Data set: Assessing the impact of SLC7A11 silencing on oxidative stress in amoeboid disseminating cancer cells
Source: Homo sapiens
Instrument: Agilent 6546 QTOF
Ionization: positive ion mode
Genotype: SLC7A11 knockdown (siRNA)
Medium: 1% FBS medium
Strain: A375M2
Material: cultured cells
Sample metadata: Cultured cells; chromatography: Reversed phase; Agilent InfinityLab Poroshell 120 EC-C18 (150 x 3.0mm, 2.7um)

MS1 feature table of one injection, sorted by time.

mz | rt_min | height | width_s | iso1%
1127.449 | 11.93 | 7.6e3 | 4 | -
1214.269 | 11.93 | 7.5e3 | 5 | -
1122.778 | 11.93 | 7.3e3 | 8 | 243
1214.480 | 11.93 | 7.2e3 | 5 | -
1127.647 | 11.93 | 7.1e3 | 8 | -
1217.543 | 11.93 | 7.0e3 | 6 | -
1120.000 | 11.93 | 7.0e3 | 9 | 202
1132.052 | 11.93 | 6.9e3 | 6 | -
1124.177 | 11.93 | 6.8e3 | 6 | 160
1137.392 | 11.93 | 6.5e3 | 6 | -
1203.200 | 11.95 | 1.6e4 | 6 | -
988.757 | 11.95 | 1.5e4 | 7 | 60
1120.655 | 11.95 | 1.5e4 | 8 | -
1053.050 | 11.95 | 1.4e4 | 7 | -
1123.389 | 11.95 | 1.4e4 | 8 | -
1200.366 | 11.95 | 1.4e4 | 7 | -
1051.631 | 11.95 | 1.3e4 | 8 | -
988.523 | 11.95 | 1.1e4 | 7 | 96
991.171 | 11.95 | 1.0e4 | 4 | -
1294.451 | 11.95 | 8.6e3 | 7 | -
1050.385 | 11.95 | 8.5e3 | 8 | -
1203.427 | 11.95 | 8.4e3 | 7 | -
1133.523 | 11.95 | 8.1e3 | 7 | -
1134.850 | 11.95 | 7.9e3 | 7 | -
1126.058 | 11.95 | 7.9e3 | 10 | -
992.333 | 11.95 | 7.9e3 | 6 | -
1050.750 | 11.95 | 7.9e3 | 9 | -
1201.490 | 11.95 | 7.7e3 | 7 | -
1053.490 | 11.95 | 7.6e3 | 10 | -
1065.174 | 11.95 | 7.4e3 | 9 | -
1053.430 | 11.95 | 7.2e3 | 13 | -
190.084 | 11.96 | 1.1e4 | 4 | -
1064.121 | 11.96 | 9.7e3 | 5 | -
1131.853 | 11.96 | 9.4e3 | 9 | -
1203.625 | 11.96 | 9.3e3 | 8 | -
1133.661 | 11.96 | 7.9e3 | 5 | -
244.154 | 11.98 | 2.1e4 | 4 | -
1128.787 | 11.98 | 7.4e3 | 5 | -
1058.239 | 12.00 | 7.6e3 | 5 | -
1123.377 | 12.00 | 5.9e3 | 7 | -
1059.607 | 12.00 | 5.2e3 | 5 | -
279.117 | 12.03 | 9.3e3 | 10 | -
588.818 | 12.03 | 6.5e3 | 24 | -
103.053 | 12.05 | 1.0e4 | 4 | -
104.048 | 12.05 | 7.3e3 | 5 | -
239.965 | 12.05 | 4.6e3 | 9 | -
372.149 | 12.06 | 1.7e4 | 5 | -
335.095 | 12.06 | 1.0e4 | 5 | -
984.710 | 12.11 | 4.8e3 | 13 | -
331.206 | 12.18 | 1.9e4 | 13 | -
1111.515 | 12.20 | 4.9e3 | 12 | -
1045.775 | 12.21 | 5.0e3 | 9 | -
632.784 | 12.23 | 4.8e3 | 8 | -
921.989 | 12.25 | 6.9e3 | 14 | -
936.610 | 12.26 | 6.6e3 | 10 | -
456.823 | 12.26 | 5.7e3 | 23 | -
1012.668 | 12.28 | 6.5e3 | 9 | -
937.671 | 12.28 | 5.0e3 | 10 | -
868.209 | 12.30 | 9.0e3 | 9 | -
934.677 | 12.30 | 7.9e3 | 9 | -
982.320 | 12.30 | 7.6e3 | 4 | -
934.999 | 12.30 | 6.2e3 | 5 | -
1082.618 | 12.31 | 8.7e3 | 7 | -
850.993 | 12.31 | 8.6e3 | 5 | -
934.843 | 12.31 | 8.2e3 | 4 | -
918.144 | 12.31 | 7.8e3 | 5 | -
935.145 | 12.31 | 6.8e3 | 9 | -
1083.261 | 12.31 | 6.5e3 | 6 | -
1104.626 | 12.31 | 6.0e3 | 11 | -
851.278 | 12.31 | 5.4e3 | 5 | -
916.605 | 12.33 | 1.5e4 | 4 | -
1082.981 | 12.33 | 1.2e4 | 8 | -
916.376 | 12.33 | 1.1e4 | 8 | -
342.345 | 12.33 | 1.1e4 | 4 | -
1082.806 | 12.33 | 9.8e3 | 8 | -
1083.174 | 12.33 | 9.7e3 | 6 | -
916.304 | 12.33 | 9.4e3 | 6 | -
851.137 | 12.33 | 7.8e3 | 8 | -
1084.891 | 12.33 | 7.8e3 | 9 | -
1084.986 | 12.33 | 7.6e3 | 6 | -
1082.714 | 12.33 | 7.5e3 | 9 | -
916.390 | 12.33 | 7.3e3 | 6 | -
996.321 | 12.33 | 7.0e3 | 6 | -
934.917 | 12.33 | 6.9e3 | 11 | -
868.065 | 12.33 | 6.7e3 | 9 | -
994.652 | 12.33 | 6.7e3 | 4 | -
851.066 | 12.33 | 6.7e3 | 5 | -
1191.191 | 12.33 | 6.5e3 | 6 | -
117.929 | 12.33 | 5.8e3 | 6 | -
936.525 | 12.33 | 5.5e3 | 8 | -
1191.269 | 12.33 | 5.5e3 | 7 | -
1083.537 | 12.33 | 5.1e3 | 9 | -
377.214 | 12.35 | 2.1e4 | 5 | -
992.574 | 12.35 | 1.2e4 | 6 | 95
916.681 | 12.35 | 1.2e4 | 5 | -
992.989 | 12.35 | 1.0e4 | 6 | -
1082.995 | 12.35 | 8.8e3 | 6 | -
916.756 | 12.35 | 7.9e3 | 6 | -
1012.567 | 12.35 | 7.8e3 | 8 | -
1084.810 | 12.35 | 6.9e3 | 6 | -
1014.398 | 12.35 | 6.5e3 | 6 | -
992.656 | 12.36 | 1.4e4 | 11 | -
916.531 | 12.36 | 1.1e4 | 8 | -
1082.900 | 12.36 | 9.7e3 | 7 | -
1083.085 | 12.36 | 8.4e3 | 7 | -
992.406 | 12.36 | 7.8e3 | 6 | 171
936.374 | 12.36 | 7.1e3 | 13 | -
1014.488 | 12.36 | 6.7e3 | 7 | -
996.400 | 12.36 | 6.3e3 | 5 | -
992.491 | 12.38 | 1.0e4 | 7 | 130
926.068 | 12.38 | 7.9e3 | 5 | -
934.833 | 12.38 | 6.6e3 | 11 | -
1003.075 | 12.40 | 6.5e3 | 5 | -
229.138 | 12.41 | 2.3e4 | 6 | -
460.286 | 12.41 | 1.7e4 | 4 | -
1138.712 | 12.43 | 1.3e4 | 8 | -
1140.139 | 12.43 | 1.3e4 | 15 | -
1136.614 | 12.43 | 1.1e4 | 8 | -
930.131 | 12.43 | 9.1e3 | 15 | -
933.299 | 12.43 | 8.1e3 | 9 | -
945.393 | 12.43 | 8.1e3 | 11 | -
1022.482 | 12.43 | 8.0e3 | 7 | -
1040.030 | 12.45 | 1.9e4 | 13 | -
176.141 | 12.45 | 1.5e4 | 5 | -
1025.133 | 12.45 | 1.5e4 | 14 | 61
350.167 | 12.45 | 1.2e4 | 7 | -
1026.527 | 12.45 | 1.2e4 | 12 | -
1159.694 | 12.45 | 1.2e4 | 11 | -
1280.404 | 12.45 | 1.2e4 | 13 | 129
1042.425 | 12.45 | 1.2e4 | 9 | -
1160.469 | 12.45 | 1.1e4 | 9 | -
1042.123 | 12.45 | 1.1e4 | 16 | 83
1140.597 | 12.45 | 1.1e4 | 6 | 170
949.476 | 12.45 | 1.1e4 | 8 | -
1299.407 | 12.45 | 1.1e4 | 11 | 89
1026.427 | 12.45 | 1.1e4 | 16 | -
1300.535 | 12.45 | 1.1e4 | 12 | -
1158.131 | 12.45 | 1.0e4 | 4 | -
947.842 | 12.45 | 1.0e4 | 9 | -
1302.772 | 12.45 | 9.9e3 | 4 | -
945.663 | 12.45 | 9.8e3 | 13 | -
949.206 | 12.45 | 9.1e3 | 16 | -
1280.280 | 12.45 | 9.1e3 | 13 | 159
305.109 | 12.45 | 9.0e3 | 4 | -
1028.925 | 12.45 | 8.6e3 | 6 | -
933.575 | 12.45 | 8.5e3 | 13 | -
1322.142 | 12.45 | 8.2e3 | 8 | -
1140.241 | 12.45 | 8.2e3 | 20 | -
1490.885 | 12.45 | 8.0e3 | 14 | -
852.531 | 12.45 | 7.8e3 | 8 | -
1179.902 | 12.45 | 7.6e3 | 8 | -
1307.401 | 12.45 | 7.4e3 | 9 | -
933.752 | 12.45 | 7.3e3 | 6 | -
1510.617 | 12.45 | 7.2e3 | 7 | -
1162.580 | 12.45 | 7.2e3 | 14 | -
947.479 | 12.45 | 6.8e3 | 12 | -
1327.026 | 12.45 | 6.5e3 | 17 | -
1326.901 | 12.45 | 6.3e3 | 10 | -
1510.318 | 12.45 | 6.3e3 | 7 | -
1326.778 | 12.45 | 6.3e3 | 18 | 119
929.941 | 12.46 | 2.4e4 | 11 | -
1138.256 | 12.46 | 2.3e4 | 12 | -
1024.532 | 12.46 | 2.3e4 | 13 | 73
1155.366 | 12.46 | 2.2e4 | 14 | -
1138.699 | 12.46 | 2.1e4 | 13 | -
1460.618 | 12.46 | 2.0e4 | 10 | -
1299.660 | 12.46 | 1.9e4 | 13 | 115
930.033 | 12.46 | 1.8e4 | 10 | -
1280.537 | 12.46 | 1.8e4 | 11 | -
1039.930 | 12.46 | 1.8e4 | 10 | -
1024.430 | 12.46 | 1.8e4 | 7 | 153
1280.662 | 12.46 | 1.7e4 | 13 | -
1141.029 | 12.46 | 1.6e4 | 15 | -
1459.898 | 12.46 | 1.6e4 | 10 | 71
1299.537 | 12.46 | 1.6e4 | 11 | 145
1460.755 | 12.46 | 1.4e4 | 10 | -
1485.326 | 12.46 | 1.4e4 | 10 | -
1026.732 | 12.46 | 1.4e4 | 10 | -
947.574 | 12.46 | 1.4e4 | 10 | -
1300.286 | 12.46 | 1.4e4 | 11 | -
1304.781 | 12.46 | 1.4e4 | 14 | 89
930.120 | 12.46 | 1.4e4 | 10 | -
1155.252 | 12.46 | 1.3e4 | 10 | 181
1281.039 | 12.46 | 1.3e4 | 9 | -
945.573 | 12.46 | 1.3e4 | 11 | -
1302.529 | 12.46 | 1.2e4 | 12 | -
1485.177 | 12.46 | 1.2e4 | 13 | -
1140.257 | 12.46 | 1.2e4 | 9 | 82
931.940 | 12.46 | 1.2e4 | 10 | -
1042.230 | 12.46 | 1.2e4 | 11 | -
929.302 | 12.46 | 1.2e4 | 13 | -
1304.766 | 12.46 | 1.2e4 | 5 | 106
852.113 | 12.46 | 1.2e4 | 8 | 69
1304.651 | 12.46 | 1.2e4 | 15 | -
1282.535 | 12.46 | 1.2e4 | 12 | 90
1026.331 | 12.46 | 1.1e4 | 14 | 104
932.024 | 12.46 | 1.1e4 | 10 | -
1044.222 | 12.46 | 1.1e4 | 8 | -
1039.827 | 12.46 | 1.0e4 | 10 | 147
1138.920 | 12.46 | 1.0e4 | 13 | 79
